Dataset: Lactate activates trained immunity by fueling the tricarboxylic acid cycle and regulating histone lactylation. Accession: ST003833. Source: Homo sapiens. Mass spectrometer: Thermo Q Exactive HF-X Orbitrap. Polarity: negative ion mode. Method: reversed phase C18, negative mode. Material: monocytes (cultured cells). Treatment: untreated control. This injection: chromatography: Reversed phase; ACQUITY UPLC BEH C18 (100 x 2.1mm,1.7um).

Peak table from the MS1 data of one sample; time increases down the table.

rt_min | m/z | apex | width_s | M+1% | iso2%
9.83 | 285.244 | 5.1e4 | 3 | 16 | -
9.83 | 375.256 | 3.2e4 | 3 | - | -
9.83 | 289.218 | 2.6e4 | 3 | 19 | -
9.83 | 171.067 | 1.3e4 | 179 | - | -
9.83 | 377.246 | 1.1e4 | 14 | - | -
9.83 | 327.291 | 6.4e3 | 9 | - | -
9.83 | 398.328 | 4.1e3 | 6 | - | -
9.83 | 386.292 | 4.0e3 | 2 | - | -
9.84 | 313.218 | 2.6e4 | 3 | 21 | -
9.84 | 343.250 | 1.6e4 | 3 | - | -
9.84 | 393.268 | 1.1e4 | 8 | 25 | -
9.85 | 265.218 | 5.7e4 | 3 | 17 | -
9.85 | 382.297 | 7.6e3 | 3 | - | -
9.85 | 394.296 | 4.8e3 | 9 | - | -
9.85 | 194.965 | 4.4e3 | 8 | - | -
9.85 | 389.273 | 4.1e3 | 6 | - | -
9.86 | 331.268 | 5.8e4 | 9 | 19 | 5
9.86 | 338.271 | 1.1e4 | 4 | 26 | -
9.86 | 378.302 | 7.9e3 | 5 | - | -
9.86 | 305.082 | 7.5e3 | 7 | 25 | -
9.86 | 175.098 | 7.0e3 | 9 | - | -
9.86 | 378.230 | 5.6e3 | 5 | - | -
9.86 | 377.361 | 4.4e3 | 7 | - | -
9.86 | 257.067 | 4.2e3 | 8 | - | -
9.86 | 377.314 | 1.9e4 | 6 | - | -
9.86 | 345.284 | 1.8e4 | 7 | 26 | -
9.86 | 375.276 | 1.0e4 | 7 | - | -
9.86 | 295.183 | 9.0e3 | 5 | - | -
9.86 | 316.948 | 8.6e3 | 4 | - | -
9.86 | 391.247 | 8.2e3 | 3 | - | -
9.86 | 377.224 | 7.1e3 | 9 | - | -
9.86 | 310.222 | 6.1e3 | 3 | - | -
9.86 | 217.953 | 6.1e3 | 9 | - | -
9.86 | 377.770 | 5.5e3 | 8 | - | -
9.86 | 157.012 | 5.4e3 | 6 | - | -
9.86 | 395.267 | 4.2e3 | 6 | - | -
9.86 | 381.247 | 4.1e3 | 6 | - | -
9.86 | 288.953 | 3.9e3 | 3 | - | -
9.87 | 359.263 | 5.2e4 | 9 | 20 | 5
9.87 | 378.261 | 2.4e4 | 7 | - | -
9.87 | 277.182 | 1.8e4 | 12 | - | -
9.87 | 377.300 | 1.4e4 | 5 | 25 | -
9.87 | 376.775 | 9.5e3 | 7 | - | -
9.87 | 237.109 | 8.9e3 | 8 | - | -
9.87 | 378.257 | 8.9e3 | 8 | - | -
9.87 | 353.217 | 6.7e3 | 4 | - | -
9.87 | 309.244 | 5.6e3 | 6 | - | -
9.87 | 339.292 | 4.1e3 | 8 | - | -
9.87 | 377.201 | 4.0e3 | 9 | - | -
9.88 | 377.142 | 1.1e4 | 7 | - | -
9.88 | 326.188 | 7.0e3 | 8 | - | -
9.88 | 377.409 | 6.8e3 | 6 | - | -
9.88 | 167.975 | 6.5e3 | 7 | - | -
9.88 | 283.111 | 5.6e3 | 2 | - | -
9.88 | 166.983 | 5.4e3 | 8 | - | -
9.88 | 352.196 | 4.3e3 | 3 | - | -
9.88 | 351.249 | 4.2e3 | 7 | - | -
9.88 | 305.249 | 4.1e3 | 5 | - | -
9.89 | 391.226 | 3.5e4 | 3 | 22 | -
9.89 | 180.986 | 2.8e4 | 11 | - | -
9.89 | 321.211 | 2.2e4 | 3 | 12 | -
9.89 | 376.254 | 2.0e4 | 5 | - | -
9.89 | 381.277 | 1.1e4 | 8 | - | -
9.89 | 167.035 | 6.1e3 | 11 | - | -
9.89 | 293.186 | 4.7e3 | 3 | - | -
9.89 | 343.229 | 4.1e3 | 4 | - | -
9.90 | 377.317 | 2.0e4 | 4 | 24 | -
9.90 | 377.235 | 1.3e4 | 5 | - | -
9.90 | 256.237 | 1.2e4 | 9 | - | -
9.90 | 311.206 | 9.3e3 | 4 | - | -
9.90 | 284.268 | 9.1e3 | 45 | - | -
9.90 | 151.062 | 7.6e3 | 6 | - | -
9.90 | 329.249 | 6.0e3 | 8 | - | -
9.90 | 369.302 | 5.9e3 | 3 | - | -
9.91 | 375.258 | 3.9e4 | 6 | 19 | -
9.91 | 299.223 | 2.9e4 | 3 | 24 | -
9.91 | 361.165 | 1.5e4 | 5 | - | -
9.91 | 346.178 | 1.2e4 | 3 | - | -
9.91 | 351.291 | 9.8e3 | 3 | - | -
9.91 | 295.184 | 8.5e3 | 3 | - | -
9.91 | 243.180 | 5.7e3 | 6 | - | -
9.91 | 387.114 | 4.8e3 | 6 | - | -
9.92 | 350.246 | 5.3e4 | 12 | - | -
9.92 | 352.286 | 4.3e4 | 3 | 20 | -
9.92 | 363.259 | 3.2e4 | 11 | - | -
9.92 | 358.253 | 2.9e4 | 3 | - | -
9.92 | 377.296 | 2.7e4 | 7 | 32 | -
9.92 | 378.291 | 2.6e4 | 9 | - | -
9.92 | 180.974 | 1.2e4 | 6 | - | -
9.92 | 351.240 | 1.1e4 | 10 | - | -
9.92 | 233.048 | 8.1e3 | 9 | - | -
9.92 | 375.295 | 7.9e3 | 4 | - | -
9.92 | 371.239 | 7.9e3 | 5 | - | -
9.92 | 353.306 | 7.7e3 | 5 | - | -
9.92 | 328.169 | 6.7e3 | 6 | - | -
9.92 | 390.196 | 5.6e3 | 2 | - | -
9.92 | 293.249 | 4.9e3 | 2 | - | -
9.92 | 369.266 | 4.5e3 | 4 | - | -
9.93 | 239.060 | 5.8e4 | 3 | - | -
9.93 | 313.080 | 2.4e4 | 2 | - | -
9.93 | 313.239 | 2.3e4 | 3 | - | -
9.93 | 165.041 | 5.1e3 | 3 | - | -
9.94 | 394.263 | 3.5e4 | 8 | - | -
9.95 | 231.932 | 5.7e4 | 3 | - | -
9.95 | 325.185 | 5.5e4 | 8 | - | -
9.95 | 187.098 | 2.8e4 | 14 | - | -
9.95 | 209.067 | 1.5e4 | 85 | - | -
9.96 | 329.884 | 4.7e4 | 3 | - | -
9.96 | 326.602 | 4.6e4 | 3 | - | -
9.96 | 326.807 | 4.1e4 | 3 | - | -
9.96 | 249.186 | 2.9e4 | 4 | - | -
9.96 | 159.067 | 1.4e4 | 4 | - | -
9.98 | 373.240 | 3.2e4 | 5 | - | -
9.98 | 208.978 | 2.5e4 | 5 | - | -
9.99 | 181.072 | 1.3e4 | 74 | - | -
10.00 | 282.252 | 2.6e4 | 5 | - | -
10.02 | 303.615 | 4.6e4 | 3 | - | -
10.02 | 349.275 | 3.9e4 | 5 | - | -
10.02 | 185.082 | 1.5e4 | 101 | - | -
10.05 | 303.798 | 3.6e4 | 7 | - | -
10.07 | 282.240 | 5.4e4 | 3 | - | -
10.07 | 265.148 | 5.1e4 | 4 | - | -
10.07 | 297.154 | 5.0e4 | 5 | - | -
10.07 | 231.932 | 4.4e4 | 7 | - | -
10.07 | 279.570 | 3.1e4 | 3 | - | -
10.07 | 166.970 | 2.5e4 | 7 | - | -
10.07 | 277.181 | 2.1e4 | 22 | - | -
10.07 | 271.229 | 1.8e4 | 8 | - | -
10.07 | 165.020 | 9.8e3 | 10 | - | -
10.09 | 375.232 | 5.1e4 | 3 | - | -
10.09 | 291.233 | 4.8e4 | 3 | - | -
10.09 | 399.276 | 3.2e4 | 7 | - | -
10.09 | 277.218 | 2.2e4 | 16 | - | -
10.09 | 382.263 | 2.2e4 | 5 | - | -
10.09 | 187.942 | 1.9e4 | 8 | - | -
10.10 | 378.292 | 3.3e4 | 5 | - | -
10.10 | 339.214 | 1.8e4 | 8 | - | -
10.10 | 151.027 | 7.0e3 | 4 | - | -
10.12 | 368.318 | 1.6e4 | 3 | - | -
10.12 | 377.239 | 9.5e3 | 6 | - | -
10.12 | 192.067 | 5.3e3 | 35 | - | -
10.12 | 165.056 | 4.6e3 | 13 | - | -
10.14 | 365.226 | 3.0e4 | 2 | - | -
10.14 | 311.223 | 8.2e3 | 15 | - | -
10.14 | 152.996 | 6.7e3 | 5 | - | -
10.14 | 307.265 | 6.1e3 | 5 | - | -
10.14 | 163.052 | 5.8e3 | 24 | - | -
10.14 | 212.980 | 5.5e3 | 7 | - | -
10.14 | 201.150 | 4.0e3 | 7 | - | -
10.15 | 377.230 | 3.0e4 | 10 | - | -
10.15 | 341.249 | 2.7e4 | 3 | - | -
10.15 | 377.320 | 2.2e4 | 6 | - | -
10.15 | 327.607 | 2.1e4 | 3 | - | -
10.15 | 330.904 | 2.1e4 | 3 | - | -
10.15 | 285.244 | 6.2e3 | 6 | - | -
10.15 | 365.270 | 5.0e3 | 4 | - | -
10.15 | 377.215 | 3.8e3 | 4 | - | -
10.15 | 354.173 | 1.3e4 | 3 | - | -
10.15 | 313.239 | 9.2e3 | 7 | - | -
10.15 | 327.613 | 5.5e3 | 4 | - | -
10.16 | 239.129 | 6.6e3 | 13 | - | -
10.16 | 151.052 | 5.5e3 | 15 | - | -
10.16 | 215.166 | 5.4e3 | 6 | - | -
10.16 | 292.192 | 5.3e3 | 3 | - | -
10.16 | 377.335 | 4.6e3 | 5 | - | -
10.16 | 215.093 | 4.5e3 | 9 | - | -
10.16 | 270.216 | 4.4e3 | 8 | - | -
10.17 | 353.306 | 8.7e3 | 4 | - | -
10.18 | 311.260 | 1.0e4 | 4 | - | -
10.18 | 167.035 | 6.3e3 | 7 | - | -
10.18 | 156.956 | 4.8e3 | 15 | - | -
10.18 | 157.124 | 3.9e3 | 8 | - | -
10.19 | 165.979 | 5.5e4 | 28 | - | -
10.19 | 169.088 | 5.4e3 | 8 | - | -
10.19 | 157.013 | 4.6e3 | 6 | - | -
10.19 | 179.047 | 4.0e3 | 10 | - | -
10.20 | 329.234 | 5.3e4 | 6 | 26 | -
10.20 | 360.267 | 1.7e4 | 12 | - | -
10.20 | 387.207 | 1.5e4 | 3 | - | -
10.20 | 329.657 | 1.1e4 | 3 | - | -
10.20 | 231.212 | 4.6e3 | 3 | - | -
10.21 | 329.267 | 4.4e4 | 3 | 24 | -
10.21 | 365.226 | 2.4e4 | 5 | - | -
10.21 | 360.194 | 1.4e4 | 2 | - | -
10.21 | 341.306 | 9.2e3 | 7 | - | -
10.21 | 367.223 | 8.1e3 | 4 | - | -
10.21 | 185.094 | 4.4e3 | 14 | - | -
10.22 | 304.886 | 6.2e3 | 6 | - | -
10.22 | 391.253 | 5.9e3 | 4 | - | -
10.22 | 257.176 | 4.0e3 | 10 | - | -
10.23 | 351.255 | 3.9e4 | 4 | 24 | -
10.23 | 395.244 | 1.5e4 | 2 | - | -
10.23 | 306.726 | 1.1e4 | 6 | - | -
10.23 | 303.782 | 1.1e4 | 5 | - | -
10.23 | 286.026 | 4.4e3 | 6 | - | -
10.24 | 313.079 | 3.7e4 | 3 | - | -
10.24 | 342.248 | 3.0e4 | 5 | 28 | -
10.24 | 165.041 | 2.5e4 | 2 | - | -
10.24 | 341.225 | 1.4e4 | 4 | - | -
10.24 | 239.060 | 1.1e4 | 5 | - | -
10.24 | 151.040 | 1.1e4 | 106 | - | -
10.24 | 173.119 | 9.2e3 | 82 | - | -
10.24 | 347.039 | 5.8e3 | 11 | - | -
10.24 | 193.051 | 5.3e3 | 18 | - | -
10.24 | 157.014 | 4.3e3 | 15 | - | -
10.25 | 377.315 | 4.6e4 | 3 | 31 | -
10.25 | 231.932 | 3.4e4 | 5 | - | -
10.25 | 382.263 | 2.5e4 | 6 | - | -
10.25 | 371.281 | 2.2e4 | 4 | - | -
10.25 | 354.302 | 1.4e4 | 4 | - | -
10.25 | 217.953 | 1.3e4 | 4 | - | -
10.25 | 341.270 | 1.2e4 | 3 | - | -
10.25 | 172.098 | 8.5e3 | 132 | - | -
10.25 | 173.046 | 5.2e3 | 9 | - | -
10.25 | 227.166 | 5.2e3 | 15 | - | -
10.25 | 241.181 | 4.7e3 | 15 | - | -
10.27 | 378.261 | 5.3e4 | 6 | - | -
10.27 | 377.228 | 3.6e4 | 4 | - | -
10.27 | 327.291 | 3.3e4 | 4 | - | -
10.27 | 367.231 | 1.9e4 | 4 | - | -
10.27 | 355.159 | 1.8e4 | 4 | - | -
10.27 | 191.020 | 1.8e4 | 5 | - | -
10.27 | 187.942 | 1.7e4 | 5 | - | -
10.27 | 186.930 | 1.6e4 | 5 | - | -
10.27 | 313.275 | 1.6e4 | 5 | - | -
10.27 | 377.222 | 1.6e4 | 4 | - | -
10.27 | 377.769 | 1.5e4 | 4 | - | -
10.27 | 384.260 | 1.4e4 | 6 | - | -
10.27 | 377.347 | 1.3e4 | 6 | - | -
10.27 | 397.273 | 1.1e4 | 5 | - | -
10.27 | 377.335 | 1.1e4 | 6 | - | -
10.27 | 254.112 | 1.1e4 | 4 | - | -
10.27 | 391.358 | 1.0e4 | 5 | - | -
10.27 | 355.286 | 1.0e4 | 4 | - | -
10.27 | 367.286 | 9.9e3 | 4 | - | -
10.27 | 377.194 | 7.6e3 | 5 | - | -
10.27 | 377.187 | 7.3e3 | 4 | - | -
10.27 | 217.108 | 6.7e3 | 7 | - | -
10.27 | 196.980 | 6.4e3 | 6 | - | -
10.27 | 173.963 | 5.9e3 | 10 | - | -
10.27 | 389.273 | 5.8e3 | 5 | - | -
10.27 | 243.197 | 5.7e3 | 14 | - | -
10.27 | 198.089 | 5.2e3 | 6 | - | -
10.27 | 186.974 | 4.6e3 | 6 | - | -
10.27 | 321.244 | 4.1e3 | 5 | - | -
10.27 | 174.920 | 3.8e3 | 4 | - | -
10.29 | 248.961 | 4.5e4 | 5 | - | -
10.29 | 391.263 | 2.6e4 | 3 | - | -
10.29 | 376.774 | 2.1e4 | 4 | - | -
10.29 | 377.207 | 9.4e3 | 7 | - | -
10.29 | 319.229 | 6.6e3 | 14 | - | -
10.29 | 377.172 | 6.5e3 | 6 | - | -
10.29 | 165.067 | 5.0e3 | 8 | - | -
10.29 | 283.192 | 4.9e3 | 7 | - | -
10.29 | 313.192 | 4.8e3 | 3 | - | -
10.29 | 162.939 | 4.8e3 | 6 | - | -
10.29 | 273.171 | 4.5e3 | 10 | - | -
10.30 | 305.236 | 2.6e4 | 5 | - | -
10.30 | 158.083 | 2.4e4 | 129 | - | -
10.30 | 391.276 | 1.6e4 | 7 | - | -
10.30 | 159.067 | 1.0e4 | 35 | - | -
10.30 | 377.361 | 6.7e3 | 6 | - | -
10.30 | 266.151 | 6.3e3 | 4 | - | -
10.30 | 170.083 | 4.7e3 | 25 | - | -
10.30 | 169.062 | 3.9e3 | 5 | - | -
10.31 | 305.241 | 4.1e4 | 8 | - | -
10.31 | 237.109 | 1.1e4 | 12 | - | -
10.31 | 179.035 | 9.8e3 | 24 | - | -
10.31 | 187.134 | 6.6e3 | 44 | - | -
10.31 | 197.082 | 6.5e3 | 16 | - | -
10.31 | 225.114 | 4.9e3 | 8 | - | -
10.32 | 157.087 | 9.2e3 | 68 | - | -
10.32 | 283.228 | 5.3e3 | 5 | - | -
10.33 | 307.265 | 1.1e4 | 3 | - | -
10.35 | 168.990 | 1.4e4 | 166 | - | -
10.35 | 156.031 | 4.3e3 | 8 | - | -
10.37 | 379.303 | 5.8e4 | 5 | - | -
10.37 | 280.928 | 5.1e4 | 4 | 70 | -
10.37 | 187.942 | 4.4e4 | 5 | - | -
10.37 | 166.970 | 4.1e4 | 5 | 15 | -
10.37 | 186.114 | 3.7e4 | 27 | - | -
10.37 | 343.265 | 3.3e4 | 5 | - | -
10.37 | 376.775 | 3.2e4 | 5 | - | -
10.37 | 328.169 | 2.7e4 | 5 | - | -
10.37 | 395.276 | 2.7e4 | 5 | - | -
10.37 | 359.293 | 2.6e4 | 6 | - | -
10.37 | 377.776 | 2.2e4 | 5 | - | -
10.37 | 217.953 | 2.2e4 | 5 | - | -
10.37 | 353.306 | 2.1e4 | 4 | - | -
10.37 | 181.072 | 2.0e4 | 16 | - | -
10.37 | 376.254 | 1.8e4 | 8 | - | -
10.37 | 180.034 | 1.6e4 | 4 | - | -
10.37 | 375.295 | 1.6e4 | 16 | 20 | -
10.37 | 171.067 | 1.5e4 | 20 | - | -
10.37 | 194.965 | 1.5e4 | 5 | - | -
10.37 | 173.082 | 1.4e4 | 48 | - | -
10.37 | 208.977 | 1.3e4 | 5 | - | -
10.37 | 366.302 | 1.3e4 | 4 | - | -
10.37 | 233.155 | 1.2e4 | 114 | - | -
10.37 | 167.035 | 1.2e4 | 8 | - | -
10.37 | 186.974 | 1.2e4 | 4 | - | -
10.37 | 173.963 | 1.0e4 | 5 | - | -
10.37 | 165.020 | 1.0e4 | 8 | - | -
10.37 | 205.036 | 9.7e3 | 4 | - | -
10.37 | 187.062 | 9.5e3 | 5 | - | -
10.37 | 153.020 | 9.4e3 | 5 | - | -
10.37 | 228.161 | 8.1e3 | 11 | - | -
10.37 | 225.062 | 8.1e3 | 7 | - | -
10.37 | 255.197 | 7.6e3 | 7 | - | -
10.37 | 229.145 | 7.2e3 | 20 | - | -
10.37 | 183.030 | 6.3e3 | 15 | - | -
10.37 | 201.077 | 6.2e3 | 6 | - | -
10.37 | 213.088 | 5.7e3 | 8 | - | -
10.37 | 199.134 | 5.6e3 | 24 | - | -
10.37 | 208.979 | 5.5e3 | 5 | - | -
10.37 | 215.093 | 5.0e3 | 8 | - | -
10.38 | 161.046 | 5.6e4 | 15 | - | -
10.38 | 390.907 | 5.6e4 | 7 | - | -
10.38 | 371.239 | 5.4e4 | 5 | 18 | -
10.38 | 191.020 | 4.6e4 | 4 | - | -
10.38 | 154.933 | 3.5e4 | 4 | - | -
10.38 | 180.974 | 3.4e4 | 12 | - | -
10.38 | 269.132 | 2.7e4 | 4 | - | -
10.38 | 171.078 | 2.3e4 | 51 | - | -
10.38 | 284.256 | 2.1e4 | 4 | - | -
10.38 | 235.122 | 2.0e4 | 5 | - | -
10.38 | 281.589 | 1.9e4 | 4 | - | -
10.38 | 379.306 | 1.8e4 | 7 | - | -
10.38 | 164.072 | 1.8e4 | 42 | - | -
10.38 | 163.025 | 1.8e4 | 5 | - | -
10.38 | 227.129 | 1.8e4 | 9 | - | -
10.38 | 361.164 | 1.6e4 | 18 | - | -
10.38 | 303.799 | 1.5e4 | 7 | - | -
10.38 | 152.987 | 1.5e4 | 5 | - | -
10.38 | 151.062 | 1.4e4 | 23 | - | -
10.38 | 233.047 | 1.4e4 | 5 | - | -
10.38 | 200.990 | 1.3e4 | 5 | - | -
10.38 | 375.268 | 1.2e4 | 6 | - | -
10.38 | 305.082 | 1.2e4 | 9 | - | -
10.38 | 376.747 | 1.2e4 | 7 | - | -
10.38 | 232.932 | 1.2e4 | 4 | - | -
10.38 | 159.030 | 1.0e4 | 12 | - | -
10.38 | 330.016 | 9.7e3 | 31 | - | -
10.38 | 155.029 | 9.0e3 | 6 | - | -
10.38 | 166.051 | 8.2e3 | 17 | - | -
10.38 | 163.062 | 8.1e3 | 24 | - | -
10.38 | 220.147 | 8.0e3 | 36 | - | -
10.38 | 215.129 | 7.8e3 | 15 | - | -
10.38 | 213.964 | 7.6e3 | 6 | - | -
10.38 | 238.991 | 7.6e3 | 5 | - | -
10.38 | 181.051 | 7.4e3 | 25 | - | -
10.38 | 213.114 | 7.3e3 | 6 | - | -
10.38 | 173.046 | 7.2e3 | 4 | - | -
10.38 | 157.051 | 5.9e3 | 53 | - | -
10.38 | 168.067 | 5.6e3 | 8 | - | -
10.38 | 151.007 | 5.0e3 | 8 | - | -
10.41 | 341.306 | 4.8e4 | 5 | - | -
10.41 | 185.119 | 7.1e3 | 55 | - | -
10.41 | 376.022 | 5.8e3 | 14 | - | -
10.41 | 170.046 | 4.3e3 | 33 | - | -
10.43 | 151.061 | 9.2e3 | 3 | - | -
10.43 | 196.038 | 7.5e3 | 3 | - | -
10.44 | 171.103 | 1.2e4 | 174 | - | -
10.44 | 183.103 | 5.4e3 | 2 | - | -
10.45 | 309.280 | 1.8e4 | 5 | 27 | -
10.45 | 355.286 | 1.6e4 | 4 | - | -
10.45 | 385.308 | 9.4e3 | 4 | 29 | -
10.45 | 301.218 | 6.4e3 | 15 | - | -
10.48 | 175.098 | 7.3e3 | 26 | - | -
10.48 | 185.094 | 4.5e3 | 36 | - | -
10.48 | 353.343 | 1.2e4 | 8 | 21 | -
10.49 | 169.087 | 5.1e3 | 33 | - | -
10.49 | 323.221 | 4.6e3 | 2 | - | -
10.49 | 346.287 | 4.3e3 | 15 | - | -
10.50 | 391.301 | 1.5e4 | 7 | - | -
10.50 | 333.292 | 3.9e3 | 2 | - | -
10.51 | 391.304 | 1.8e4 | 13 | - | -
10.51 | 391.308 | 6.7e3 | 9 | - | -
10.51 | 378.299 | 6.0e3 | 16 | - | -
10.52 | 327.291 | 3.6e4 | 4 | 22 | -
10.52 | 377.139 | 9.3e3 | 11 | 28 | -
10.53 | 353.270 | 3.2e4 | 4 | 27 | -
10.53 | 391.274 | 2.1e4 | 7 | - | -
10.53 | 377.326 | 9.8e3 | 4 | 20 | -
10.53 | 377.409 | 8.7e3 | 4 | 37 | -
10.53 | 151.062 | 8.2e3 | 16 | - | -
10.53 | 364.261 | 7.9e3 | 4 | - | -
10.53 | 389.290 | 7.0e3 | 5 | - | -
10.53 | 293.166 | 6.3e3 | 5 | - | -
10.53 | 293.213 | 5.4e3 | 23 | - | -
10.53 | 371.247 | 4.5e3 | 13 | - | -
10.53 | 296.232 | 4.0e3 | 32 | - | -
10.54 | 337.237 | 3.2e4 | 3 | 23 | -
10.54 | 315.254 | 9.4e3 | 4 | - | -
10.54 | 392.242 | 7.6e3 | 3 | - | -
10.54 | 365.224 | 7.6e3 | 3 | - | -
10.54 | 379.296 | 4.6e3 | 11 | - | -
10.54 | 391.253 | 4.1e3 | 3 | - | -
10.55 | 161.046 | 3.4e4 | 6 | - | -
10.55 | 379.305 | 1.1e4 | 5 | - | -
